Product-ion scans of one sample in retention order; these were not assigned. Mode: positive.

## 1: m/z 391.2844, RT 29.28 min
- 148.922 100
- 279.130 89
- 113.050 46
- 261.065 42
- 233.016 24
- 167.030 18
- 289.074 13
- 85.103 12
- 141.030 11
- 373.257 9
- 251.045 5

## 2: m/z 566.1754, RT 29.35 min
- 521.225 100
- 461.206 35
- 548.504 32
- 503.398 31
- 281.040 19
- 372.129 17
- 547.713 14
- 549.444 12
- 297.126 11
- 298.998 10
- 468.471 9
- 223.159 8
- 404.352 7
- 506.478 7
- 371.245 7
- 463.518 6
- 488.218 6
- 348.274 6
- 530.444 5
- 309.724 5
- 504.310 5
- 485.584 5
- 392.462 5
- 508.311 5
- 393.441 4
- 536.503 4
- 477.242 4
- 478.248 4
- 366.430 4
- 364.246 3
- 505.533 3
- 489.446 3

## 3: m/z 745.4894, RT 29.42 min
- 219.082 100
- 728.381 58
- 672.509 14
- 727.436 12
- 203.099 4
- 604.740 4
- 671.631 3

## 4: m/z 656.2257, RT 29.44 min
- 371.072 100
- 445.112 36
- 355.039 33
- 222.991 28
- 593.157 26
- 207.047 8
- 639.581 6
- 638.672 6
- 297.084 5
- 577.109 4
- 429.027 4
- 611.225 4

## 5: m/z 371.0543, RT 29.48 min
- 328.958 100
- 355.033 41
- 259.120 40
- 352.976 29
- 194.981 24
- 311.263 16
- 241.085 14
- 295.003 12
- 146.992 9
- 128.990 9
- 326.230 4
- 353.881 4
- 325.288 4
- 237.094 4
- 313.034 3
- 253.112 3

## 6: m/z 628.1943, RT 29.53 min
- 341.348 100
- 342.370 29
- 611.535 15
- 610.515 11
- 371.281 9
- 565.499 9
- 609.685 6
- 546.718 6
- 343.393 6
- 568.031 6
- 269.276 5
- 547.690 5
- 583.535 5
- 203.208 5
- 223.275 4
- 569.733 4
- 505.230 4
- 531.561 3
- 540.654 3
- 395.482 3

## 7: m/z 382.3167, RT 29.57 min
- 103.075 100
- 323.227 10
- 364.223 4
- 300.001 4
- 291.780 4
- 148.982 4
- 93.122 3

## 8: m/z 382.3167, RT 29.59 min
- 103.029 100
- 175.005 56
- 364.262 34
- 337.122 23
- 323.267 10
- 365.286 10
- 347.358 6
- 337.933 3
- 341.314 3

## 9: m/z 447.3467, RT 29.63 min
- 289.064 100
- 141.081 70
- 431.115 56
- 307.150 32
- 335.163 30
- 429.335 19
- 99.041 13
- 430.469 12
- 343.123 11
- 148.981 10
- 402.257 9
- 389.461 5
- 166.988 5
- 279.078 5
- 384.262 3
- 387.200 3
- 344.179 3
- 403.303 3

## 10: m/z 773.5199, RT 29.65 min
- 755.492 100
- 219.166 62
- 756.451 43
- 632.561 42
- 713.767 28
- 675.651 24
- 738.063 16
- 633.505 16
- 184.082 14
- 588.612 14
- 687.473 13
- 730.632 12
- 641.599 12
- 663.603 11
- 675.024 11
- 714.736 10
- 485.553 10
- 435.291 10
- 621.569 10
- 715.568 10
- 643.440 10
- 629.429 9
- 466.547 9
- 710.511 8
- 391.221 8
- 325.200 8
- 599.288 8
- 717.423 8
- 661.322 7
- 614.309 7
- 520.977 7
- 335.965 7
- 692.675 7
- 716.548 7
- 649.467 6
- 696.264 6

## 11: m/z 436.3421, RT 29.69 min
- 149.023 100
- 100.112 56
- 98.984 20
- 167.034 13
- 274.066 6
- 214.830 6
- 106.934 6
- 155.036 6
- 397.232 5
- 373.390 5
- 320.197 5
- 192.200 5
- 267.739 5
- 157.914 5
- 181.073 5
- 359.892 5

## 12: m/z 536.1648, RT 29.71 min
- 299.062 100
- 281.051 82
- 149.045 58
- 415.037 48
- 344.976 23
- 359.028 15
- 221.084 11
- 341.018 11
- 167.055 11
- 223.063 10
- 326.966 6
- 239.095 6
- 147.066 5
- 225.042 3

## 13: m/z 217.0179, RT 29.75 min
- 176.015 100
- 173.022 91
- 157.113 91
- 199.159 84
- 155.127 75
- 129.081 26
- 158.013 21
- 200.115 20
- 185.170 16
- 133.055 14
- 159.036 11
- 115.011 11
- 190.193 10
- 161.112 10
- 139.178 7
- 147.132 7
- 174.174 5
- 143.124 5
- 181.115 4
- 135.062 3
- 155.941 3

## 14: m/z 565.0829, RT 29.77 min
- 371.082 100
- 547.430 36
- 546.454 20
- 477.270 14
- 507.240 12
- 505.451 12
- 195.000 9
- 528.811 6
- 519.378 5
- 520.554 5
- 309.083 4
- 235.243 4
- 370.014 4
- 365.108 4
- 508.473 4
- 393.283 3
- 529.565 3
- 535.380 3
- 335.067 3
- 253.237 3
- 432.278 3
- 504.425 3

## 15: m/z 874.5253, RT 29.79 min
- 689.739 100
- 856.707 39
- 786.619 23
- 787.579 19
- 773.595 17
- 842.633 16
- 824.723 15
- 812.419 8
- 769.491 6
- 838.605 5
- 815.552 5
- 857.535 5
- 810.607 5
- 183.981 5
- 688.343 4
- 854.600 4
- 733.549 4
- 708.352 4
- 840.645 4
- 755.485 4
- 585.472 4
- 756.744 4
- 775.407 4
- 734.294 4
- 690.520 4
- 760.267 4
- 816.480 4
- 817.840 4
- 570.646 4
- 544.341 3
- 754.857 3
- 602.361 3
- 814.451 3
- 856.026 3
- 785.689 3
- 702.742 3

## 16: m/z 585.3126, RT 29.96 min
- 194.976 100
- 567.622 35
- 522.415 24
- 527.557 15
- 540.548 15
- 504.532 13
- 539.569 13
- 524.691 12
- 525.465 11
- 542.609 11
- 374.223 11
- 511.407 10
- 566.808 10
- 341.314 9
- 195.765 8
- 487.468 7
- 437.371 7
- 413.360 7
- 568.515 7
- 549.359 7
- 576.395 7
- 255.228 6
- 251.138 5
- 526.764 5
- 372.167 5
- 357.261 5
- 350.405 5
- 551.220 5
- 509.126 5
- 351.313 4
- 543.340 4
- 555.778 4
- 553.295 4
- 449.102 4
- 497.428 4
- 399.298 4

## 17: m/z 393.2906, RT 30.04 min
- 281.109 100
- 280.092 77
- 148.933 72
- 149.935 66
- 150.938 51
- 113.016 34
- 375.334 26
- 114.090 25
- 263.065 22
- 262.083 17
- 167.940 16
- 279.035 16
- 166.962 15
- 154.997 13
- 168.918 13
- 261.259 7
- 115.144 5
- 239.201 5
- 357.337 4
- 291.213 4
- 376.441 3
- 335.182 3

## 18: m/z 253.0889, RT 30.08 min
- 235.149 100
- 211.006 82
- 195.005 77
- 217.130 25
- 193.025 25
- 207.082 13
- 197.157 11
- 169.096 10
- 155.091 6
- 236.074 5
- 153.171 5
- 189.088 5
- 177.141 5
- 137.141 5
- 195.948 4
- 123.158 4
- 209.212 3
- 175.057 3

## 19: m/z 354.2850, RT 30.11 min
- 103.054 100
- 175.038 74
- 337.222 36
- 336.378 11
- 267.016 3
- 309.335 3

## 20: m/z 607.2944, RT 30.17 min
- 413.258 100
- 323.192 14
- 216.951 14
- 589.441 3

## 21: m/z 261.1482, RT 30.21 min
- 243.168 100
- 187.211 32
- 201.131 27
- 244.186 23
- 217.091 20
- 205.191 19
- 219.975 14
- 177.187 9
- 216.137 9
- 123.104 9
- 203.097 9
- 218.975 8
- 161.108 7
- 202.141 5
- 185.162 5
- 110.096 5
- 212.922 5
- 204.189 4
- 179.193 4
- 138.993 3
- 189.097 3
- 191.200 3
- 149.047 3
- 140.018 3
- 145.114 3

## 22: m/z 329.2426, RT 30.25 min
- 252.918 100
- 250.977 61
- 311.055 56
- 174.965 18
- 268.319 18
- 255.040 15
- 284.200 13
- 269.112 9
- 183.059 9
- 312.208 7
- 194.987 6
- 197.139 6
- 176.967 5
- 227.202 5
- 137.028 5
- 187.041 4
- 293.301 4
- 271.307 3
- 181.050 3

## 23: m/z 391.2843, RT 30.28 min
- 148.939 100
- 279.099 97
- 113.052 37
- 260.996 23
- 166.946 22

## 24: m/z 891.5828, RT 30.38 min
- 861.665 100
- 706.701 97
- 873.823 73
- 845.657 64
- 786.645 59
- 607.264 54
- 891.581 51
- 219.126 44
- 524.297 44
- 552.432 43
- 770.693 33
- 585.452 26
- 855.594 26
- 859.816 24
- 804.734 23
- 828.537 21
- 833.502 20
- 742.571 19
- 810.076 19
- 787.600 18
- 790.550 18
- 587.542 16
- 586.427 16
- 647.712 16
- 805.518 15
- 760.494 15
- 685.677 15
- 847.848 15
- 817.977 15
- 496.284 15
- 653.433 14
- 277.935 14
- 807.760 14
- 727.714 14
- 773.706 13
- 751.150 13

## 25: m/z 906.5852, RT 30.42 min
- 429.072 100
- 819.500 84
- 888.772 72
- 355.080 46
- 721.603 32
- 820.554 27
- 848.569 21
- 889.893 21
- 430.116 20
- 341.002 20
- 850.633 19
- 830.892 19
- 846.593 14
- 844.505 13
- 847.575 13
- 693.557 12
- 788.803 11
- 562.464 11
- 861.455 10
- 622.234 10
- 668.604 9
- 503.181 9
- 407.248 8
- 871.668 8
- 805.488 8
- 802.275 8
- 645.425 8
- 713.717 7
- 248.971 7
- 755.842 7
- 640.369 7
- 845.683 7
- 601.770 7
- 870.541 7
- 504.176 7
- 606.301 6

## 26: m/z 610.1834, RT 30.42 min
- 355.070 100
- 285.010 40
- 221.084 32
- 299.062 23
- 149.045 19
- 281.051 16
- 400.985 14
- 239.095 14
- 415.037 8
- 418.994 7
- 266.999 7
- 344.976 6
- 225.043 4
- 167.056 4

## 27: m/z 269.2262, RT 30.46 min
- 251.156 100
- 233.143 22
- 213.088 20
- 109.092 11
- 199.222 10
- 135.064 9
- 175.171 9
- 227.062 9
- 177.118 8
- 123.006 8
- 185.128 7
- 159.079 7
- 189.146 7
- 173.121 6
- 93.095 6
- 161.181 6
- 252.017 5
- 145.038 5
- 95.101 5
- 187.073 5
- 147.087 4
- 137.054 4
- 119.158 4
- 215.127 4
- 163.159 4
- 155.031 4
- 81.086 4
- 149.075 4
- 127.097 4
- 205.066 3
- 223.154 3

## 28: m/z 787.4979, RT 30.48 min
- 183.961 100
- 602.575 61
- 503.219 49
- 769.676 38
- 524.308 30
- 729.540 21
- 768.910 16
- 646.586 13
- 727.516 10
- 184.960 10
- 689.578 10
- 770.456 8
- 615.555 7
- 601.652 7
- 219.110 7
- 699.425 7
- 605.801 6
- 742.598 6
- 728.659 6
- 714.553 5
- 367.241 5
- 365.281 5
- 483.230 5
- 683.785 4
- 751.664 4
- 521.357 4
- 741.562 4
- 525.371 4
- 644.892 4
- 713.413 4
- 657.412 4
- 711.308 4
- 523.143 4
- 721.266 4
- 641.235 4
- 630.333 4

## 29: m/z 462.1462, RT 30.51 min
- 445.115 100
- 444.434 25
- 417.334 15
- 399.169 10
- 443.328 6
- 388.308 6
- 402.255 5
- 445.764 5
- 195.075 4
- 381.293 4
- 311.193 3

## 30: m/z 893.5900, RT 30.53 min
- 875.509 100
- 708.656 69
- 848.690 32
- 609.433 31
- 876.291 30
- 834.660 29
- 830.685 27
- 835.485 26
- 806.601 25
- 807.631 21
- 781.171 20
- 847.841 20
- 219.143 16
- 772.597 15
- 837.377 15
- 863.703 15
- 833.634 15
- 704.327 14
- 812.597 14
- 547.510 14
- 808.479 13
- 633.628 13
- 419.266 13
- 610.120 12
- 700.020 12
- 626.670 12
- 645.650 11
- 876.945 11
- 565.339 11
- 694.783 11
- 621.299 10
- 709.465 10
- 858.485 10
- 493.318 10
- 781.840 10
- 663.525 10

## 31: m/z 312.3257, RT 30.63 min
- 294.237 100
- 295.186 27
- 267.157 23
- 238.249 10
- 254.266 9
- 284.344 9
- 253.263 9
- 252.247 9
- 276.279 8
- 239.241 6
- 234.219 6
- 151.184 5
- 256.237 5
- 269.222 4
- 183.039 4
- 271.202 4
- 270.073 4
- 249.298 4
- 227.065 4
- 281.015 4
- 240.199 3
- 152.123 3
- 248.235 3
- 237.257 3
- 182.193 3
- 255.092 3
- 154.994 3

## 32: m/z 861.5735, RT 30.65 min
- 760.444 100
- 598.469 52
- 704.413 51
- 816.654 26
- 676.702 20
- 774.697 15
- 843.625 14
- 219.206 9
- 592.322 7
- 825.534 5
- 761.172 4
- 844.545 4
- 763.861 4
- 654.658 4
- 801.719 4
- 524.457 3
- 787.615 3
- 798.550 3
- 773.756 3

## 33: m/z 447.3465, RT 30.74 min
- 289.121 100
- 431.067 96
- 141.061 73
- 429.345 29
- 402.294 27
- 307.196 27
- 99.094 14
- 384.225 6
- 387.362 5
- 149.101 5
- 401.373 5
- 388.393 5
- 403.239 5
- 411.492 4
- 438.761 3
- 342.878 3

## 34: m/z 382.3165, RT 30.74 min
- 103.075 100
- 323.226 88
- 341.237 48
- 109.101 4
- 375.990 4
- 93.899 4
- 237.044 4
- 365.850 4
- 119.071 4
- 248.092 4

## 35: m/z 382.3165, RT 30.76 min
- 103.023 100
- 323.254 56
- 364.288 46
- 175.064 42
- 341.159 35
- 337.293 25
- 322.249 10
- 365.267 9
- 347.247 5
- 346.255 5
- 324.145 4
- 340.214 3

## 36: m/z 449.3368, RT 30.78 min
- 431.306 100
- 404.271 52
- 389.307 33
- 391.257 29
- 432.244 28
- 433.208 24
- 386.267 20
- 393.212 19
- 403.385 15
- 290.235 9
- 291.248 9
- 413.344 8
- 361.328 8
- 123.073 8
- 142.118 7
- 289.198 7
- 99.109 7
- 405.341 7
- 243.141 6
- 309.171 6
- 339.215 6
- 167.063 6
- 155.185 6
- 347.316 5
- 371.401 5
- 303.308 5
- 179.174 5
- 406.286 4
- 385.443 4
- 238.149 4
- 430.357 4
- 390.349 4
- 237.286 4
- 308.201 4
- 440.942 4
- 329.766 4

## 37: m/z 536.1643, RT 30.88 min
- 299.062 100
- 281.051 84
- 149.045 62
- 415.036 40
- 344.976 26
- 359.028 15
- 221.084 14
- 167.055 13
- 223.064 10
- 341.018 10
- 326.965 8
- 239.095 6
- 147.066 5
- 225.042 4

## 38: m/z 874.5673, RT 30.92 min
- 689.787 100
- 856.767 30
- 787.535 24
- 824.679 12
- 816.646 9
- 815.760 8
- 857.568 7
- 754.827 6
- 789.448 6
- 756.797 6
- 688.798 6
- 786.616 6
- 814.546 4
- 839.605 4
- 862.644 4
- 856.078 4
- 832.099 4
- 769.635 4
- 828.740 4
- 842.751 4
- 606.470 4
- 589.357 4
- 590.293 4
- 800.641 4
- 838.583 3
- 469.452 3
- 506.412 3
- 819.728 3
- 732.453 3

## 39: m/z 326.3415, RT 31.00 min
- 251.006 100
- 308.273 42
- 309.235 25
- 281.276 15
- 175.124 8
- 284.191 7
- 267.048 6
- 252.242 6
- 290.279 6
- 266.126 5
- 291.263 4
- 88.103 3

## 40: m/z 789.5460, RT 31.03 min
- 184.073 100
- 604.538 18
- 185.076 11

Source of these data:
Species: Mus musculus
MS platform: LTQ Orbitrap Velos Pro
Method: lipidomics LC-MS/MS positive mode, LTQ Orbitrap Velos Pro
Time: 1 days
Material: lung
Treatment: mock inoculation (PBS)
Study: Mouse lung lipidomics response to a wild type infectious clone of H7N9 Influenza virus and mutants
